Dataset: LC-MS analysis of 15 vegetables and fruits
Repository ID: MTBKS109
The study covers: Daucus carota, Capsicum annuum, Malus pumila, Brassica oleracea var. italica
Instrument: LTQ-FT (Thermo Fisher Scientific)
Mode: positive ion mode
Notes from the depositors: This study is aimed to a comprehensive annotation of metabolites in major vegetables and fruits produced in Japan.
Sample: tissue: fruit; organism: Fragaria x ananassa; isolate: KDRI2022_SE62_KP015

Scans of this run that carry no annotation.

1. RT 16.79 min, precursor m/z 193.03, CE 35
strong (>30%): 174.85
medium (5-30%): 146.99
weak (<5%): 156.86

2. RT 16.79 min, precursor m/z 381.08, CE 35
strong (>30%): 362.89 200.96 218.94
medium (5-30%): 336.89 319.12 344.97 275.02 212.94
weak (<5%): 335.61 251.05 252.06 253.25 229.03 301.00 307.17 246.91 294.23 237.15

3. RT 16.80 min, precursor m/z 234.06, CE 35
strong (>30%): 216.07 188.03 206.00
medium (5-30%): 216.98 189.03 190.07 192.09 198.06 172.08 174.10 178.04 159.99
weak (<5%): 190.94 94.90 121.63 206.98 138.00 145.99

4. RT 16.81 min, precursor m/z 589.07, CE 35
strong (>30%): 426.98 408.98
medium (5-30%): 396.98 306.89 367.03 276.97 391.08 336.91 571.08 318.95
weak (<5%): 425.67 373.14 347.01 366.42 289.06 499.01 303.02 390.44

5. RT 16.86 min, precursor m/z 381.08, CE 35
strong (>30%): 363.04 218.96 200.96
medium (5-30%): 345.00 274.85 251.06 247.08 318.75 335.92 337.05
weak (<5%): 276.82 291.11 338.47 363.67 179.11 353.50 248.94 340.14

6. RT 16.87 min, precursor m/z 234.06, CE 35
strong (>30%): 216.03 187.85 206.11
medium (5-30%): 189.00 174.09 216.99 190.07 191.97 137.86 89.85 171.51 172.11 198.24 122.00 85.97
weak (<5%): 151.99 116.42 205.10

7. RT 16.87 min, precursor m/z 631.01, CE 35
strong (>30%): 439.05
medium (5-30%): 420.90
weak (<5%): 468.84 533.89 540.72 612.29 450.66 491.81 371.08 376.65 483.93 291.18

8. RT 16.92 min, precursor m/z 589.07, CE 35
strong (>30%): 426.98 408.98
medium (5-30%): 366.98 306.93 397.04 277.00 391.05 336.83
weak (<5%): 571.21 318.92 373.10 303.02 570.53 396.23 545.17 346.99 288.92 336.16

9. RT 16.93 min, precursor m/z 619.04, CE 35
strong (>30%): 427.00
medium (5-30%): 439.07 600.93
weak (<5%): 409.06 600.32 336.89 366.91 307.09 438.39 318.85

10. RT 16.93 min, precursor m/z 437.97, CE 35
strong (>30%): 393.99
medium (5-30%): 420.04 419.05
weak (<5%): 401.86 392.24

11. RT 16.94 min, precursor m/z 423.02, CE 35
strong (>30%): 405.05
medium (5-30%): 361.08 316.94 362.98 377.17 230.97 358.59 301.14 342.92 333.17 347.99 387.13
weak (<5%): 299.11 301.95 319.11 290.94 307.16 334.29

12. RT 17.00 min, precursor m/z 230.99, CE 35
strong (>30%): 214.08 212.55
medium (5-30%): 213.27 185.00 168.28 144.99 187.05 141.78 130.83 161.20 171.07 184.15 188.96 167.21 202.84
weak (<5%): 146.95 175.14 177.00

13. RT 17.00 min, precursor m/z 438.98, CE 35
strong (>30%): 420.91
medium (5-30%): 402.93 332.96 395.07
weak (<5%): 376.94 304.98 314.97 393.98 335.00

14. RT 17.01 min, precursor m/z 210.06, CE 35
strong (>30%): 192.85
medium (5-30%): 174.94

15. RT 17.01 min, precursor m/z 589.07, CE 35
strong (>30%): 426.97 409.06
medium (5-30%): 366.97 397.08 306.87 391.06 276.96 336.99 571.07
weak (<5%): 396.39 319.00 373.10 303.13 570.38 543.88 288.89 499.07 544.95

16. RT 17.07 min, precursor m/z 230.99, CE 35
strong (>30%): 214.06 213.05
medium (5-30%): 207.46 186.93 184.16 202.31 172.96 147.91 109.07 184.90 212.09 127.33 157.16 160.06 129.00 85.98 167.84
weak (<5%): 142.15

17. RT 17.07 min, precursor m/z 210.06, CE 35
strong (>30%): 192.80
medium (5-30%): 174.93

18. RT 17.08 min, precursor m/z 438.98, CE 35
strong (>30%): 420.91
medium (5-30%): 403.00 332.96 376.94 394.97
weak (<5%): 393.99 305.02 315.00 335.03

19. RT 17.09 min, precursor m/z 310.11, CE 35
strong (>30%): 117.99 181.07
medium (5-30%): 163.98 179.03 292.15 180.19 235.10 213.99 274.18
weak (<5%): 220.74 260.00 162.99 291.11 293.26 234.26 161.97 282.35 212.79

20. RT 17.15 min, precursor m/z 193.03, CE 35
strong (>30%): 174.87
medium (5-30%): 146.82
weak (<5%): 156.94

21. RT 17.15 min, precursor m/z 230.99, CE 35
strong (>30%): 214.14 213.15 185.11 212.05
medium (5-30%): 159.03 183.97 136.69 156.86 194.00 172.92 141.84 187.16 135.23 202.94 140.97 149.11 167.78 144.92

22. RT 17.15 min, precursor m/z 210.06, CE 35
strong (>30%): 192.83
medium (5-30%): 174.86

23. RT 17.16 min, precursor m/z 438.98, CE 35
strong (>30%): 420.95
medium (5-30%): 403.00 333.03 393.94 395.08
weak (<5%): 376.91 315.04 305.11 335.03

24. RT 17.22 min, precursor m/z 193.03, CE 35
strong (>30%): 174.89
medium (5-30%): 146.88
weak (<5%): 156.94

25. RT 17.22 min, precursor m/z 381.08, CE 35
strong (>30%): 363.09 200.94 219.08
medium (5-30%): 318.99 344.90 251.36 336.99 246.22
weak (<5%): 188.89 337.87 293.08 202.34 252.20 269.25 335.97 334.84 303.34 306.39

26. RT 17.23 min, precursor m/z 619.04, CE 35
strong (>30%): 427.05 439.01
weak (<5%): 408.98 600.74 367.00 319.04 336.65 307.02 600.10 425.30 252.95

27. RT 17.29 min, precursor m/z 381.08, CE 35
strong (>30%): 362.93 200.98 219.04
medium (5-30%): 336.92 275.16 250.94 335.19 338.93 334.40
weak (<5%): 202.99 319.05 261.00 184.80 234.14 175.01 309.37 174.01 270.77

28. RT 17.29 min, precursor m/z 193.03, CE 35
strong (>30%): 174.86
medium (5-30%): 146.90
weak (<5%): 157.00

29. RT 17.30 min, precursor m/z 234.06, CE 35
strong (>30%): 216.11 206.08 187.97
medium (5-30%): 189.08 197.99 215.47 217.02 192.10 147.01 173.90 204.10 137.90 190.09
weak (<5%): 136.00 172.04 85.89 109.79 202.99

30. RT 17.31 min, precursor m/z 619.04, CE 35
strong (>30%): 427.08
medium (5-30%): 439.07 600.79
weak (<5%): 336.80 319.02 409.03 484.96 306.89 528.58 367.12 368.02

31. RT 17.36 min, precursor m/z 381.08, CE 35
strong (>30%): 363.00 218.90 200.95
medium (5-30%): 337.19 251.13 335.42 345.10 275.16 308.71 319.04 291.02
weak (<5%): 188.99 216.87 137.08 315.09 307.94 276.97 213.04

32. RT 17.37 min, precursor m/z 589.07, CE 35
strong (>30%): 427.02 409.01
medium (5-30%): 366.88 396.98 306.91 276.95 391.08 336.97 570.99
weak (<5%): 318.98 408.05 373.08 348.96 303.09 343.06 545.11 390.12 288.99

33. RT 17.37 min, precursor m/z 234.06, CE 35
strong (>30%): 216.04 205.98 187.98
medium (5-30%): 197.92 189.10 192.06 189.99 217.06 191.09 234.12 213.27
weak (<5%): 193.08 173.92 164.13 203.96 89.83 144.84 160.09

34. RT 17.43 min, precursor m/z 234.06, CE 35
strong (>30%): 216.03 206.01 188.05
medium (5-30%): 189.09 217.17 192.19 189.86 191.45 203.96 162.96 171.73 198.15 187.21 85.76
weak (<5%): 101.93 192.98 205.13 109.90

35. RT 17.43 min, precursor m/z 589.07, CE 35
strong (>30%): 427.06 409.10
medium (5-30%): 396.94 366.94 306.90 391.02 277.02 336.88 570.98 318.98
weak (<5%): 373.09 288.98 303.10 544.15 545.16 305.96 469.04

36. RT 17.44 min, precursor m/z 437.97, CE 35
strong (>30%): 393.96
medium (5-30%): 419.93 418.96
weak (<5%): 391.94

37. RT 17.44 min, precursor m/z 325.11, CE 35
strong (>30%): 268.17
medium (5-30%): 269.13 289.05
weak (<5%): 212.05 270.92 288.32 307.03 162.97 144.89

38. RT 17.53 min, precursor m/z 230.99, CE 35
strong (>30%): 213.00 212.05 169.05
medium (5-30%): 130.10 214.09 173.03 143.17 183.10 184.62 187.05 203.09 189.02 159.00 144.12 142.08 202.07 114.05 131.96

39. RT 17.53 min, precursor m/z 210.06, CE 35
strong (>30%): 192.86
medium (5-30%): 174.94

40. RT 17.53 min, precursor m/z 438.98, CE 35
strong (>30%): 420.93
medium (5-30%): 402.97 332.95 393.97 395.02
weak (<5%): 376.94 305.01 314.94 335.08 359.03

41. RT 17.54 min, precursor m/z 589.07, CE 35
strong (>30%): 426.98 409.06
medium (5-30%): 366.98 306.97 396.90 277.01 390.99 336.83 570.99
weak (<5%): 318.93 373.06 545.07 346.84 217.02 288.84 198.93 499.10 553.12

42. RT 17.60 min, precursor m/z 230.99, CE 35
strong (>30%): 212.91 185.06
medium (5-30%): 204.26 171.05 129.64 214.15 195.31 160.11 200.06 203.09 149.13 158.78 189.88 172.94 110.92 188.17 165.11 81.25

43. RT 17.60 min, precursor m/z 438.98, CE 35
strong (>30%): 420.94
medium (5-30%): 403.01 332.95 394.99 393.92
weak (<5%): 377.02 304.97 335.06 315.02

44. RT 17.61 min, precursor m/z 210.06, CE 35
strong (>30%): 192.82
medium (5-30%): 174.83

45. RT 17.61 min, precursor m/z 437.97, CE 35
strong (>30%): 393.99
medium (5-30%): 419.96
weak (<5%): 418.92 392.07

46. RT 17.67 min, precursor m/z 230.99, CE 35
strong (>30%): 213.00 203.10 173.22
medium (5-30%): 187.03 214.14 196.12 185.00 195.21 202.13 146.96 177.00 141.96 170.96 186.18 212.11 132.97 94.81 189.06

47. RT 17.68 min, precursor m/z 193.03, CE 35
strong (>30%): 174.83
medium (5-30%): 146.92
weak (<5%): 156.95 164.80

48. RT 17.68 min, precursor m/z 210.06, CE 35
strong (>30%): 192.85
medium (5-30%): 174.93

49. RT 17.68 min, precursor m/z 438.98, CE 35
strong (>30%): 420.91
medium (5-30%): 403.03 332.97 395.08 377.00
weak (<5%): 393.95 304.99 314.88 335.04

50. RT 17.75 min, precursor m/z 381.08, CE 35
strong (>30%): 200.91 218.94 362.99 251.06
medium (5-30%): 337.08 332.04 308.29 339.70 234.14 362.05 321.05 335.31 275.16 233.17 251.95 284.08 214.73
weak (<5%): 331.24

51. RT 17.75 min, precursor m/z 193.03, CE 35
strong (>30%): 174.86
medium (5-30%): 146.89
weak (<5%): 156.94 164.98

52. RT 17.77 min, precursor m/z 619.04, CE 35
strong (>30%): 427.06
medium (5-30%): 439.01 600.58
weak (<5%): 408.97 336.64 443.02 366.96 318.94 301.16 307.01 420.99

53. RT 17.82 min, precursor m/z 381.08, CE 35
strong (>30%): 200.99 218.93 363.10 251.11
medium (5-30%): 345.02 337.04 274.97 249.07 321.09 336.28
weak (<5%): 293.10 233.99 317.05 233.31 254.41 145.12 251.73 362.01

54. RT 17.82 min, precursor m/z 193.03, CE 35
strong (>30%): 174.86
medium (5-30%): 146.92
weak (<5%): 156.78 164.98

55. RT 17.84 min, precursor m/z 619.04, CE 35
strong (>30%): 426.96
medium (5-30%): 439.13 600.59 336.62
weak (<5%): 366.87 442.61 319.00 456.67 307.09 421.05 408.97

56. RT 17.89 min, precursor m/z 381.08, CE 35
strong (>30%): 200.94 218.91 363.11
medium (5-30%): 250.98 335.38 251.93 344.98 321.22 243.85 234.81 216.66 362.40 353.24
weak (<5%): 277.16 293.11 149.09 337.14 236.96

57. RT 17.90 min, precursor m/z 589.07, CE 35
strong (>30%): 427.03 409.13
medium (5-30%): 367.00 306.87 397.04 391.03 277.05 336.92 571.04
weak (<5%): 319.06 408.29 289.02 396.30 373.11 302.94 545.16 499.23 346.91

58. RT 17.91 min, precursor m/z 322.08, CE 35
strong (>30%): 130.00
medium (5-30%): 193.01 176.01
weak (<5%): 304.22 303.13 247.00 179.04

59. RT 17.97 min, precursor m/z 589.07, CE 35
strong (>30%): 427.14 409.09
medium (5-30%): 306.95 396.99 367.01 391.08 276.98 336.89 571.18
weak (<5%): 319.13 366.40 373.09 426.02 407.94 570.55 289.02 303.06 545.08

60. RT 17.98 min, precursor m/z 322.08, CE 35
strong (>30%): 129.90
medium (5-30%): 192.97 175.95
weak (<5%): 304.20 303.18 246.99

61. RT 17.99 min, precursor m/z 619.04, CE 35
strong (>30%): 426.99
medium (5-30%): 439.00
weak (<5%): 421.13 408.81 600.75 443.04 336.94 457.22 441.46 367.34

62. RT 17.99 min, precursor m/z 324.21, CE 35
strong (>30%): 268.12
weak (<5%): 212.12 305.91

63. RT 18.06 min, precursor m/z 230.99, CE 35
strong (>30%): 213.06 212.11 203.07 184.97 172.94 202.21
medium (5-30%): 173.92 187.00 189.08 126.96 171.02 195.08 214.15 109.09 142.86 162.64 155.81 94.82

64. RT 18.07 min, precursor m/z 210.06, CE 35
strong (>30%): 192.86
medium (5-30%): 174.95

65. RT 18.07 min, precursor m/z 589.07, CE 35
strong (>30%): 426.96 409.08
medium (5-30%): 396.96 366.87 306.92 391.09 277.02 571.02 336.95
weak (<5%): 318.94 373.08 545.04 336.32 346.96 348.90 302.98 354.93 360.94

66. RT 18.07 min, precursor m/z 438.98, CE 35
strong (>30%): 420.91
medium (5-30%): 403.01 394.07 332.91 395.05 376.94
weak (<5%): 305.05 314.93 335.01 359.02

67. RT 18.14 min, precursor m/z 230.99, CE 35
strong (>30%): 213.14 203.11 212.42 201.98 185.04 143.17
medium (5-30%): 187.05 222.48 173.29 134.78 109.38 204.03 182.97 145.23 141.98 213.85 130.00 134.06

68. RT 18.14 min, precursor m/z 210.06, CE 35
strong (>30%): 192.91
medium (5-30%): 174.93

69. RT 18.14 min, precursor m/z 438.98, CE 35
strong (>30%): 420.93
medium (5-30%): 403.04 394.00 333.06 395.10
weak (<5%): 376.85 305.02 314.95 335.04 359.03

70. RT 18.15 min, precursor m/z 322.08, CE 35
strong (>30%): 129.96
medium (5-30%): 193.04 176.06
weak (<5%): 304.18 303.18

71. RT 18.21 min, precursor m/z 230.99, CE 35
strong (>30%): 213.13 173.05 212.35 142.99 203.01 109.96
medium (5-30%): 70.86 167.17 171.05 142.09 129.96 158.93 169.06 214.07 186.08 149.00 134.85 151.04

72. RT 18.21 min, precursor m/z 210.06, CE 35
strong (>30%): 192.84
medium (5-30%): 174.86

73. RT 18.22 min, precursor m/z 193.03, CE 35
strong (>30%): 174.86
medium (5-30%): 146.93
weak (<5%): 156.91 164.98

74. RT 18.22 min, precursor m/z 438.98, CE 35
strong (>30%): 420.89
medium (5-30%): 393.98 402.98 332.94
weak (<5%): 395.06 377.06 304.97 335.05 315.00
